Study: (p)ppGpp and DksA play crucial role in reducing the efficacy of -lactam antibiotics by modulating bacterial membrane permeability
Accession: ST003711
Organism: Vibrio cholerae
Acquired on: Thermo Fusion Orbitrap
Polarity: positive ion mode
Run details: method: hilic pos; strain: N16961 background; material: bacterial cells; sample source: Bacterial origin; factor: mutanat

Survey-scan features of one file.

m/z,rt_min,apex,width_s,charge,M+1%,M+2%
94.9297,16.13,5.3e4,48,-,-,-
251.2008,16.13,5.4e3,21,-,-,-
286.7765,16.16,5.5e3,142,-,-,-
79.0214,16.19,3.4e4,176,-,-,-
176.0927,16.19,5.7e3,69,-,-,-
188.1281,16.19,5.5e3,121,-,-,-
171.1016,16.19,5.4e3,80,-,-,-
392.6577,16.25,5.3e3,199,-,-,-
190.1074,16.25,5.2e3,82,-,-,-
195.1228,16.28,9.8e3,18,-,-,-
252.9189,16.28,6.0e3,188,-,-,-
484.6530,16.28,5.2e3,59,-,-,-
448.1171,16.31,5.2e3,37,-,-,-
294.9294,16.34,2.6e4,435,-,-,-
278.9518,16.37,1.3e4,380,-,-,-
94.9297,16.40,5.8e4,147,-,-,-
538.1626,16.40,5.3e3,60,-,-,-
159.1128,16.43,1.2e4,392,-,-,-
136.0757,16.43,8.6e3,250,-,-,-
388.7201,16.52,5.3e3,39,-,-,-
83.0857,16.55,6.7e3,39,-,-,-
122.0601,16.55,5.8e3,62,-,-,-
288.7820,16.58,5.4e3,57,-,-,-
269.2112,16.66,9.7e3,179,-,-,-
195.1228,16.69,9.9e3,21,-,-,-
200.0230,16.72,7.2e4,194,-,-,-
546.6533,16.72,5.4e3,48,-,-,-
380.7070,16.75,5.2e3,110,-,-,-
248.2302,16.75,5.2e3,50,-,-,-
408.7229,16.75,5.2e3,30,-,-,-
611.1848,16.84,5.3e3,80,-,-,-
177.0547,16.84,5.2e3,139,-,-,-
239.1490,16.87,5.2e3,14,-,-,-
253.1799,16.87,5.2e3,277,-,-,-
374.6861,16.96,5.2e3,55,-,-,-
124.0394,16.99,5.2e4,204,-,-,-
195.1228,17.02,1.1e4,18,-,-,-
444.4049,17.02,7.5e3,122,-,-,-
326.8515,17.02,7.2e3,138,-,-,-
457.2716,17.02,7.1e3,392,-,-,-
271.2268,17.05,1.3e4,378,-,-,-
144.0656,17.05,6.3e3,21,-,-,-
226.1590,17.08,7.2e3,364,-,-,-
410.7203,17.11,5.4e3,115,-,-,-
256.2635,17.14,8.3e3,413,-,-,-
201.1485,17.20,5.5e3,43,-,-,-
276.2534,17.23,8.0e3,32,-,-,-
256.1908,17.23,5.8e3,53,-,-,-
217.1799,17.23,5.5e3,100,-,-,-
259.2129,17.26,6.7e3,94,-,-,-
297.1688,17.29,1.1e4,64,-,-,-
209.1536,17.29,7.2e3,238,-,-,-
207.1744,17.31,9.4e3,170,-,-,-
127.0754,17.34,6.9e3,233,-,-,-
171.1016,17.34,5.9e3,101,-,-,-
139.0754,17.37,1.3e4,222,-,-,-
112.0758,17.37,7.6e3,131,-,-,-
467.1406,17.37,5.9e3,18,-,-,-
123.1169,17.40,5.6e3,174,-,-,-
237.1849,17.40,5.4e3,32,-,-,-
483.0760,17.43,1.5e4,334,-,-,-
201.0264,17.43,6.9e3,406,-,-,-
195.1228,17.46,1.0e4,25,-,-,-
111.1169,17.49,2.0e4,314,-,-,-
133.0860,17.52,1.1e4,289,-,-,-
116.9860,17.52,7.1e3,112,-,-,-
177.0071,17.58,1.7e4,240,-,-,-
139.1482,17.58,1.1e4,139,-,-,-
200.1726,17.58,1.1e4,217,-,-,-
141.0911,17.58,7.0e3,206,-,-,-
123.0846,17.58,5.5e3,188,-,-,-
160.0455,17.61,6.6e3,144,-,-,-
188.1281,17.64,5.7e3,174,-,-,-
241.2162,17.67,9.9e3,208,-,-,-
199.1693,17.70,7.0e4,204,-,-,-
448.1169,17.70,8.0e3,114,-,-,-
158.0125,17.73,5.5e4,556,-,-,-
116.0166,17.73,1.5e4,286,-,-,-
195.1228,17.73,1.1e4,39,-,-,-
263.2494,17.73,8.8e3,133,-,-,-
484.0762,17.73,6.5e3,193,-,-,-
392.6578,17.73,5.5e3,105,-,-,-
153.1274,17.76,1.9e4,293,-,-,-
138.9195,17.76,7.3e3,266,-,-,-
167.1067,17.79,8.5e3,192,-,-,-
98.9755,17.82,1.5e4,350,-,-,-
132.0656,17.82,9.2e3,401,-,-,-
84.0445,17.82,6.3e3,195,-,-,-
176.0231,17.85,1.2e4,316,-,-,-
217.2162,17.85,8.2e3,163,-,-,-
122.0894,17.85,7.0e3,100,-,-,-
127.1118,17.85,6.6e3,146,-,-,-
262.9780,17.85,5.3e3,218,-,-,-
113.0598,17.85,5.1e3,220,-,-,-
287.2217,17.88,7.3e4,337,-,-,-
246.7896,17.88,5.7e3,55,-,-,-
253.2163,17.91,6.1e3,220,-,-,-
204.1231,17.91,5.6e3,50,-,-,-
229.1435,17.94,6.0e3,105,-,-,-
234.1336,17.97,1.0e4,321,-,-,-
